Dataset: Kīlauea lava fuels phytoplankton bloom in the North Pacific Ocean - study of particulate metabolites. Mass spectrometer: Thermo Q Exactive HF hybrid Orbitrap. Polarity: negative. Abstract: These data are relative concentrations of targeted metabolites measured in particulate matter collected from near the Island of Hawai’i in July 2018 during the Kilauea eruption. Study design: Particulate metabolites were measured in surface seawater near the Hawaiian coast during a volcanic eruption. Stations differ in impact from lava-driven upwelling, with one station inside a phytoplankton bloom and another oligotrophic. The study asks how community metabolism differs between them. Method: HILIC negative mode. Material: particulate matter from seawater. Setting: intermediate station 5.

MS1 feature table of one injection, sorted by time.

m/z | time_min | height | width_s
194.2283 | 14.68 | 2.8e5 | 8
234.8703 | 14.73 | 2.5e5 | 5
226.0542 | 14.76 | 3.4e5 | 10
278.8804 | 14.85 | 2.1e5 | 17
346.8718 | 14.87 | 2.4e5 | 5
97.0490 | 14.88 | 2.1e5 | 7
91.0210 | 14.90 | 2.6e5 | 6
139.0063 | 14.93 | 2.8e5 | 16
61.0270 | 14.93 | 2.5e5 | 28
78.9177 | 14.94 | 3.2e5 | 132
338.8312 | 14.94 | 2.9e5 | 15
60.9475 | 14.94 | 2.4e5 | 7
194.2284 | 14.96 | 1.5e5 | 5
97.0298 | 14.97 | 3.1e5 | 12
96.8889 | 14.97 | 3.0e5 | 11
450.7793 | 14.97 | 2.8e5 | 18
234.8704 | 14.97 | 2.0e5 | 17
132.0558 | 14.99 | 2.8e5 | 7
88.0028 | 15.02 | 1.7e5 | 28
326.8487 | 15.02 | 1.6e5 | 6
274.8881 | 15.03 | 2.0e5 | 17
166.9318 | 15.05 | 1.9e5 | 25
337.8350 | 15.05 | 1.7e5 | 16
156.9959 | 15.05 | 1.7e5 | 5
333.8382 | 15.05 | 1.6e5 | 15
180.9120 | 15.06 | 3.1e5 | 30
215.0741 | 15.08 | 3.3e5 | 144
80.9157 | 15.08 | 3.2e5 | 161
121.0435 | 15.08 | 2.5e5 | 7
60.9570 | 15.08 | 1.9e5 | 9
91.0210 | 15.09 | 1.9e5 | 27
257.8778 | 15.14 | 1.8e5 | 16
442.7903 | 15.14 | 1.1e5 | 7
259.8398 | 15.15 | 1.9e5 | 12
170.8833 | 15.15 | 1.9e5 | 8
75.0076 | 15.15 | 1.8e5 | 23
96.9085 | 15.15 | 1.7e5 | 12
95.9792 | 15.15 | 1.6e5 | 10
127.8964 | 15.15 | 1.5e5 | 43
60.9666 | 15.17 | 2.5e5 | 23
453.7763 | 15.17 | 9.0e4 | 11
138.0188 | 15.17 | 8.7e4 | 10
95.9751 | 15.17 | 7.8e4 | 8
61.0067 | 15.18 | 1.5e5 | 41
196.8850 | 15.20 | 2.6e5 | 28
60.9737 | 15.20 | 1.5e5 | 40
176.9326 | 15.20 | 1.4e5 | 18
443.7890 | 15.21 | 1.7e5 | 8
560.8766 | 15.21 | 1.4e5 | 12
563.7274 | 15.21 | 1.0e5 | 10
61.0099 | 15.23 | 1.5e5 | 22
228.0701 | 15.23 | 7.4e4 | 7
227.7568 | 15.24 | 1.5e5 | 17
61.0273 | 15.26 | 2.1e5 | 11
237.1246 | 15.26 | 1.4e5 | 49
191.0194 | 15.26 | 1.3e5 | 8
149.0083 | 15.26 | 9.9e4 | 13
212.8346 | 15.26 | 8.8e4 | 48
107.0352 | 15.28 | 2.9e5 | 5
252.9150 | 15.28 | 1.2e5 | 8
344.8239 | 15.28 | 1.2e5 | 8
284.8551 | 15.28 | 9.2e4 | 13
61.0359 | 15.29 | 1.5e5 | 18
60.9762 | 15.29 | 1.0e5 | 8
109.0397 | 15.29 | 9.9e4 | 8
256.2367 | 15.29 | 6.4e4 | 8
226.8854 | 15.29 | 6.2e4 | 5
61.0170 | 15.31 | 3.3e5 | 14
60.9672 | 15.32 | 2.2e5 | 11
165.0187 | 15.34 | 8.9e4 | 43
135.9818 | 15.36 | 6.6e4 | 5
84.0079 | 15.36 | 6.6e4 | 11
120.9538 | 15.36 | 6.2e4 | 6
348.8700 | 15.39 | 3.3e5 | 46
277.8653 | 15.39 | 8.5e4 | 5
174.9406 | 15.39 | 8.5e4 | 25
148.1124 | 15.39 | 5.7e4 | 8
210.0594 | 15.40 | 2.3e5 | 16
350.8680 | 15.40 | 9.1e4 | 22
61.1148 | 15.42 | 3.5e5 | 4
98.0237 | 15.42 | 8.7e4 | 6
89.0233 | 15.42 | 7.3e4 | 21
60.8696 | 15.43 | 3.3e5 | 8
93.0334 | 15.43 | 2.7e5 | 9
170.8831 | 15.43 | 4.7e4 | 9
107.9332 | 15.45 | 8.8e4 | 11
120.9538 | 15.45 | 6.4e4 | 11
98.9658 | 15.46 | 1.7e5 | 39
252.9214 | 15.46 | 1.6e5 | 50
256.2365 | 15.46 | 7.6e4 | 16
214.0804 | 15.48 | 2.6e5 | 36
61.0037 | 15.50 | 1.6e5 | 11
249.9706 | 15.50 | 1.5e5 | 57
60.9794 | 15.50 | 1.2e5 | 15
63.9996 | 15.50 | 9.0e4 | 15
162.9761 | 15.51 | 7.1e4 | 25
61.0103 | 15.54 | 1.4e5 | 17
112.9846 | 15.54 | 7.0e4 | 19
114.9352 | 15.57 | 3.3e5 | 4
88.9869 | 15.57 | 2.4e5 | 19
196.9277 | 15.57 | 1.6e5 | 55
228.0702 | 15.57 | 7.7e4 | 25
60.8695 | 15.60 | 3.3e5 | 10
268.8991 | 15.60 | 1.2e5 | 90
138.9135 | 15.60 | 8.3e4 | 32
274.8884 | 15.60 | 6.4e4 | 7
149.0084 | 15.60 | 5.8e4 | 8
118.0402 | 15.62 | 8.4e4 | 16
156.9026 | 15.62 | 7.3e4 | 16
143.9148 | 15.62 | 6.7e4 | 7
92.9588 | 15.63 | 2.8e5 | 95
128.9671 | 15.63 | 1.8e5 | 12
134.9597 | 15.63 | 1.3e5 | 41
214.8326 | 15.63 | 1.3e5 | 37
227.7517 | 15.65 | 1.4e5 | 38
171.1384 | 15.65 | 9.4e4 | 71
210.9720 | 15.65 | 8.3e4 | 17
109.0397 | 15.66 | 3.5e5 | 5
83.0240 | 15.66 | 3.4e5 | 15
132.0558 | 15.66 | 2.3e5 | 9
98.0237 | 15.66 | 8.8e4 | 21
89.0233 | 15.66 | 6.6e4 | 5
199.1701 | 15.68 | 8.4e4 | 9
61.0271 | 15.69 | 2.0e5 | 57
60.9570 | 15.69 | 1.8e5 | 44
66.0086 | 15.69 | 1.5e5 | 6
107.9331 | 15.69 | 7.6e4 | 16
272.8551 | 15.69 | 6.3e4 | 12
94.9560 | 15.71 | 1.2e5 | 34
140.9647 | 15.72 | 8.7e4 | 29
60.8695 | 15.74 | 3.4e5 | 10
213.0738 | 15.74 | 3.1e5 | 9
270.0662 | 15.74 | 8.8e4 | 80
254.9189 | 15.74 | 7.4e4 | 12
61.0099 | 15.76 | 1.1e5 | 14
61.0089 | 15.77 | 1.4e5 | 17
120.9538 | 15.79 | 9.5e4 | 13
148.1124 | 15.79 | 8.1e4 | 18
114.9352 | 15.80 | 3.5e5 | 28
227.7558 | 15.82 | 1.1e5 | 16
129.0912 | 15.82 | 9.3e4 | 81
91.0291 | 15.83 | 9.8e4 | 6
222.9304 | 15.83 | 7.2e4 | 7
150.9498 | 15.83 | 6.2e4 | 10
253.9223 | 15.85 | 7.9e4 | 18
169.1228 | 15.85 | 6.0e4 | 7
109.0397 | 15.86 | 2.0e5 | 11
212.8724 | 15.86 | 6.3e4 | 20
214.0802 | 15.88 | 2.1e5 | 91
195.9055 | 15.88 | 1.1e5 | 14
199.1700 | 15.88 | 7.4e4 | 12
117.0184 | 15.88 | 6.1e4 | 11
239.8714 | 15.89 | 2.1e5 | 24
233.1545 | 15.89 | 8.7e4 | 22
211.2818 | 15.89 | 7.2e4 | 6
164.8949 | 15.89 | 6.9e4 | 6
284.2684 | 15.91 | 5.4e4 | 8
234.8722 | 15.92 | 3.3e5 | 22
125.8993 | 15.92 | 2.5e5 | 9
236.8706 | 15.94 | 1.8e5 | 22
160.8920 | 15.94 | 1.5e5 | 27
156.8942 | 15.94 | 1.0e5 | 24
161.8934 | 15.94 | 1.0e5 | 13
238.8702 | 15.96 | 3.2e5 | 24
159.8932 | 15.96 | 1.2e5 | 21
162.8928 | 15.97 | 1.6e5 | 29
169.1227 | 15.97 | 6.3e4 | 10
242.8733 | 15.99 | 1.9e5 | 20
161.9794 | 15.99 | 7.2e4 | 45
61.1146 | 16.00 | 3.4e5 | 13
60.9740 | 16.02 | 1.2e5 | 40
85.0283 | 16.02 | 9.0e4 | 18
84.0079 | 16.02 | 6.6e4 | 10
222.9301 | 16.03 | 1.3e5 | 14
165.0187 | 16.03 | 7.7e4 | 22
61.0169 | 16.06 | 2.2e5 | 27
132.0557 | 16.08 | 2.6e5 | 6
91.0290 | 16.08 | 2.1e5 | 10
60.9670 | 16.08 | 1.9e5 | 24
60.9762 | 16.09 | 8.8e4 | 14
386.0340 | 16.09 | 7.6e4 | 4
214.8327 | 16.11 | 7.6e4 | 21
107.0353 | 16.15 | 3.4e5 | 6
117.0397 | 16.15 | 1.6e5 | 96
118.0402 | 16.15 | 1.1e5 | 14
121.0509 | 16.15 | 9.8e4 | 8
148.0508 | 16.15 | 7.8e4 | 7
111.0189 | 16.15 | 7.3e4 | 15
156.9957 | 16.17 | 5.2e4 | 7
60.9733 | 16.19 | 1.1e5 | 29
118.9653 | 16.20 | 1.9e5 | 55
60.9475 | 16.20 | 1.9e5 | 22
136.8909 | 16.20 | 1.1e5 | 26
218.9698 | 16.20 | 5.6e4 | 16
199.1699 | 16.22 | 9.0e4 | 14
98.0236 | 16.22 | 6.7e4 | 7
89.0233 | 16.23 | 7.5e4 | 6
162.9762 | 16.23 | 7.3e4 | 18
138.0188 | 16.25 | 9.5e4 | 69
85.0283 | 16.25 | 7.0e4 | 6
133.0174 | 16.26 | 1.1e5 | 77
256.2365 | 16.26 | 1.1e5 | 17
228.0701 | 16.26 | 9.4e4 | 28
140.9821 | 16.26 | 9.3e4 | 11
96.9764 | 16.29 | 8.3e4 | 9
214.8326 | 16.29 | 6.4e4 | 8
61.0076 | 16.31 | 9.9e4 | 19
316.8908 | 16.31 | 9.3e4 | 35
103.0390 | 16.31 | 6.2e4 | 10
61.0170 | 16.32 | 2.5e5 | 40
125.8989 | 16.32 | 2.0e5 | 7
155.9997 | 16.32 | 1.8e5 | 114
61.0097 | 16.34 | 1.1e5 | 25
195.9055 | 16.37 | 1.3e5 | 49
61.0020 | 16.39 | 2.7e5 | 4
63.9996 | 16.39 | 1.0e5 | 14
233.1547 | 16.40 | 9.3e4 | 9
162.9762 | 16.42 | 7.2e4 | 14
79.9561 | 16.42 | 7.2e4 | 9
107.9331 | 16.43 | 7.8e4 | 39
60.9670 | 16.46 | 1.4e5 | 20
227.7553 | 16.48 | 1.3e5 | 17
61.0060 | 16.48 | 8.9e4 | 9
61.0074 | 16.49 | 1.5e5 | 18
134.8938 | 16.52 | 2.4e5 | 65
98.0237 | 16.52 | 9.0e4 | 25
89.0233 | 16.52 | 6.1e4 | 12
166.0537 | 16.54 | 3.1e5 | 325
136.8909 | 16.56 | 6.5e4 | 8
60.9475 | 16.57 | 1.6e5 | 7
87.0076 | 16.57 | 6.8e4 | 6
88.0029 | 16.60 | 7.7e4 | 13
233.1547 | 16.60 | 5.5e4 | 6
114.9330 | 16.63 | 2.6e5 | 48
112.9847 | 16.63 | 7.3e4 | 8
207.9532 | 16.65 | 1.0e5 | 20
138.0188 | 16.65 | 8.8e4 | 10
316.8909 | 16.65 | 7.7e4 | 12
165.0188 | 16.65 | 6.6e4 | 11
214.0813 | 16.66 | 2.1e5 | 25
169.1227 | 16.66 | 7.1e4 | 18
60.9748 | 16.68 | 1.5e5 | 44
118.9259 | 16.69 | 1.7e5 | 40
60.9796 | 16.69 | 1.1e5 | 18
227.2014 | 16.71 | 4.7e4 | 6
228.0702 | 16.73 | 9.8e4 | 25
272.8840 | 16.73 | 8.2e4 | 6
196.9280 | 16.73 | 6.6e4 | 10
143.9148 | 16.74 | 2.1e5 | 68
136.8909 | 16.76 | 8.0e4 | 10
199.1699 | 16.79 | 6.9e4 | 7
61.1147 | 16.80 | 3.5e5 | 13
60.8694 | 16.80 | 3.0e5 | 6
61.0096 | 16.82 | 1.4e5 | 40
61.0094 | 16.83 | 1.2e5 | 11
129.0911 | 16.83 | 1.0e5 | 8
233.1546 | 16.85 | 6.4e4 | 11
60.8694 | 16.86 | 3.2e5 | 6
60.9475 | 16.86 | 1.9e5 | 8
107.9331 | 16.88 | 1.1e5 | 38
284.2684 | 16.88 | 8.4e4 | 24
150.9497 | 16.88 | 5.7e4 | 8
91.0290 | 16.89 | 1.1e5 | 14
171.1385 | 16.89 | 1.0e5 | 41
227.7501 | 16.89 | 9.8e4 | 10
135.9818 | 16.89 | 9.2e4 | 22
61.0359 | 16.91 | 1.3e5 | 10
270.0664 | 16.91 | 7.4e4 | 10
60.9746 | 16.93 | 1.7e5 | 57
560.8768 | 16.94 | 1.0e5 | 18
134.9598 | 16.94 | 9.3e4 | 43
61.0046 | 16.96 | 1.0e5 | 6
139.9372 | 16.96 | 8.6e4 | 5
162.9762 | 16.96 | 8.1e4 | 32
116.9335 | 16.97 | 2.0e5 | 140
95.9791 | 16.97 | 9.6e4 | 73
214.8325 | 16.97 | 8.7e4 | 29
224.8777 | 16.99 | 1.0e5 | 22
199.1701 | 16.99 | 6.9e4 | 16
109.9410 | 17.00 | 1.3e5 | 46
98.9656 | 17.02 | 1.1e5 | 13
164.9345 | 17.02 | 7.9e4 | 9
108.9364 | 17.05 | 7.0e4 | 17
348.8702 | 17.06 | 2.9e5 | 24
227.7526 | 17.06 | 1.4e5 | 49
237.1247 | 17.09 | 1.2e5 | 25
87.0076 | 17.09 | 5.9e4 | 6
132.0558 | 17.11 | 1.7e5 | 6
174.9406 | 17.11 | 1.6e5 | 5
91.0290 | 17.11 | 1.1e5 | 8
61.0269 | 17.12 | 2.1e5 | 29
212.8346 | 17.12 | 8.7e4 | 28
133.0174 | 17.12 | 7.5e4 | 16
61.0170 | 17.16 | 2.8e5 | 7
60.9667 | 17.16 | 2.0e5 | 15
125.8992 | 17.17 | 3.4e5 | 44
60.9672 | 17.17 | 1.9e5 | 13
60.9571 | 17.17 | 1.7e5 | 14
61.0092 | 17.17 | 1.6e5 | 31
61.0360 | 17.17 | 1.4e5 | 15
61.0170 | 17.20 | 2.7e5 | 6
184.9375 | 17.22 | 9.9e4 | 49
60.9763 | 17.23 | 9.3e4 | 13
134.9597 | 17.23 | 8.9e4 | 6
139.9372 | 17.23 | 7.0e4 | 7
210.9081 | 17.25 | 5.6e4 | 6
61.0268 | 17.26 | 1.8e5 | 22
98.9658 | 17.28 | 1.1e5 | 18
218.9698 | 17.28 | 8.4e4 | 14
60.9730 | 17.31 | 1.5e5 | 92
234.9477 | 17.32 | 7.6e4 | 8
61.0043 | 17.34 | 1.8e5 | 20
264.9432 | 17.34 | 9.9e4 | 14
135.9817 | 17.34 | 6.0e4 | 7
193.9730 | 17.34 | 5.4e4 | 6
228.0702 | 17.36 | 7.6e4 | 10
165.0187 | 17.37 | 2.6e5 | 10
60.9566 | 17.37 | 2.5e5 | 34
103.0391 | 17.37 | 6.6e4 | 7
210.0594 | 17.39 | 2.4e5 | 18
195.9055 | 17.40 | 1.9e5 | 13
133.0174 | 17.40 | 8.8e4 | 13
100.9248 | 17.40 | 7.8e4 | 9
91.0290 | 17.42 | 2.4e5 | 5
132.0558 | 17.42 | 2.0e5 | 13
118.0402 | 17.42 | 1.6e5 | 7
98.0237 | 17.42 | 1.1e5 | 46
87.0440 | 17.43 | 1.9e5 | 35
216.8536 | 17.43 | 1.8e5 | 7
162.9761 | 17.43 | 7.4e4 | 13
238.9128 | 17.43 | 7.0e4 | 6
87.0076 | 17.43 | 6.7e4 | 7
61.0170 | 17.45 | 2.4e5 | 15
88.0029 | 17.45 | 6.1e4 | 14
118.9259 | 17.46 | 3.3e5 | 13
316.8907 | 17.46 | 1.2e5 | 13
143.9148 | 17.48 | 2.3e5 | 22
136.8909 | 17.48 | 1.2e5 | 10
61.0359 | 17.49 | 1.7e5 | 24
94.9631 | 17.49 | 1.4e5 | 102
270.0663 | 17.49 | 1.2e5 | 32
91.0210 | 17.51 | 1.6e5 | 44
283.6297 | 17.52 | 9.1e4 | 262
218.9698 | 17.54 | 7.6e4 | 6
148.1124 | 17.54 | 6.1e4 | 29
228.0702 | 17.55 | 7.9e4 | 7
61.0086 | 17.57 | 1.3e5 | 24
61.0104 | 17.59 | 1.5e5 | 32
61.0094 | 17.59 | 1.2e5 | 27
283.6374 | 17.59 | 9.8e4 | 377
140.9647 | 17.59 | 9.3e4 | 24
96.9687 | 17.60 | 2.7e5 | 25
61.0270 | 17.60 | 2.2e5 | 36
191.9753 | 17.60 | 2.1e5 | 64
129.0548 | 17.60 | 1.1e5 | 13
171.1384 | 17.60 | 9.6e4 | 35
162.9762 | 17.62 | 9.8e4 | 10
111.0190 | 17.62 | 6.9e4 | 11
91.0290 | 17.63 | 2.2e5 | 6
227.7505 | 17.63 | 1.4e5 | 19
107.9331 | 17.65 | 8.5e4 | 12
108.9364 | 17.65 | 7.2e4 | 7
164.9388 | 17.66 | 1.2e5 | 29
233.1545 | 17.66 | 7.1e4 | 7
157.0116 | 17.66 | 5.8e4 | 5
135.9818 | 17.68 | 9.1e4 | 29
199.1699 | 17.68 | 7.0e4 | 15
263.9123 | 17.68 | 6.9e4 | 6
112.9361 | 17.69 | 2.0e5 | 6
98.9658 | 17.69 | 8.8e4 | 15
92.0243 | 17.71 | 1.6e5 | 15
103.0390 | 17.72 | 4.9e4 | 6
214.0810 | 17.74 | 2.4e5 | 12
112.9362 | 17.75 | 2.5e5 | 6
138.0188 | 17.75 | 1.1e5 | 30
133.0174 | 17.75 | 6.3e4 | 4
61.0274 | 17.77 | 1.7e5 | 6
60.9777 | 17.77 | 9.6e4 | 15
256.2367 | 17.78 | 6.0e4 | 10
161.9793 | 17.80 | 9.2e4 | 19
61.0359 | 17.83 | 1.6e5 | 12
61.0084 | 17.85 | 1.2e5 | 44
165.0187 | 17.86 | 6.0e4 | 7
60.9763 | 17.88 | 1.3e5 | 7
131.0817 | 17.88 | 1.1e5 | 15
270.0661 | 17.89 | 8.9e4 | 39
173.1039 | 17.91 | 2.5e5 | 20
61.0035 | 17.91 | 1.2e5 | 12
118.9653 | 17.92 | 2.3e5 | 73
60.9475 | 17.92 | 2.2e5 | 51
60.9663 | 17.92 | 2.2e5 | 8
60.9671 | 17.92 | 1.8e5 | 16
84.0079 | 17.92 | 6.0e4 | 9
103.0390 | 17.92 | 5.1e4 | 10
227.7542 | 17.94 | 1.4e5 | 38
240.8709 | 17.94 | 9.4e4 | 13
136.9785 | 17.95 | 6.3e4 | 6
60.9571 | 17.97 | 1.6e5 | 10
98.9658 | 17.97 | 1.3e5 | 39
94.9631 | 18.00 | 1.5e5 | 46
